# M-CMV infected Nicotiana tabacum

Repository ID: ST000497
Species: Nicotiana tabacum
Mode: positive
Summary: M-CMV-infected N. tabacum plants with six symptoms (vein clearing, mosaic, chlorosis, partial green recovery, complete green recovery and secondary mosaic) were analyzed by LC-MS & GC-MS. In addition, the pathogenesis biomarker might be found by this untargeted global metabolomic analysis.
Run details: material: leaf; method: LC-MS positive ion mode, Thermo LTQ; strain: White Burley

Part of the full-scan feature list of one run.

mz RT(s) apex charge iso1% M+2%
93.0 44 2.1e5 1 6 2
374.3 44 1.8e5 - - -
116.0 45 1.1e6 1 8 -
230.9 45 9.8e4 1 12 -
150.2 45 8.5e4 - - -
434.1 45 9.5e5 1 18 4
86.0 45 3.3e5 1 8 -
417.0 45 2.3e5 1 14 3
850.0 45 1.0e5 1 34 10
193.0 46 2.2e5 1 11 -
255.0 46 8.0e4 - - -
272.1 46 7.4e5 1 11 -
226.1 47 7.4e5 1 11 5
98.0 47 3.3e5 1 12 -
286.1 47 6.3e5 1 15 3
224.9 47 9.6e4 - - -
274.2 48 1.3e5 1 23 -
210.1 48 2.7e6 1 10 2
118.0 48 3.5e5 - - -
242.1 48 1.9e5 1 10 -
184.1 48 8.3e4 - - -
131.1 49 5.7e5 1 10 -
360.1 49 6.2e5 1 14 4
175.1 49 2.9e5 1 12 -
174.2 49 2.3e5 - - -
104.0 49 8.8e4 - - -
335.2 50 2.7e5 1 12 5
168.1 50 1.1e5 - - -
255.1 50 7.1e5 1 14 2
144.0 51 2.4e5 - - -
277.3 51 1.5e5 1 31 -
150.1 52 2.7e5 - - -
172.1 52 1.5e5 1 15 -
330.1 52 2.1e5 1 15 -
272.2 52 1.4e5 1 16 -
322.0 52 1.3e5 1 25 8
152.0 53 1.9e6 1 5 -
102.0 53 9.0e5 1 7 -
84.0 53 8.2e5 1 8 -
135.1 54 1.6e5 - - -
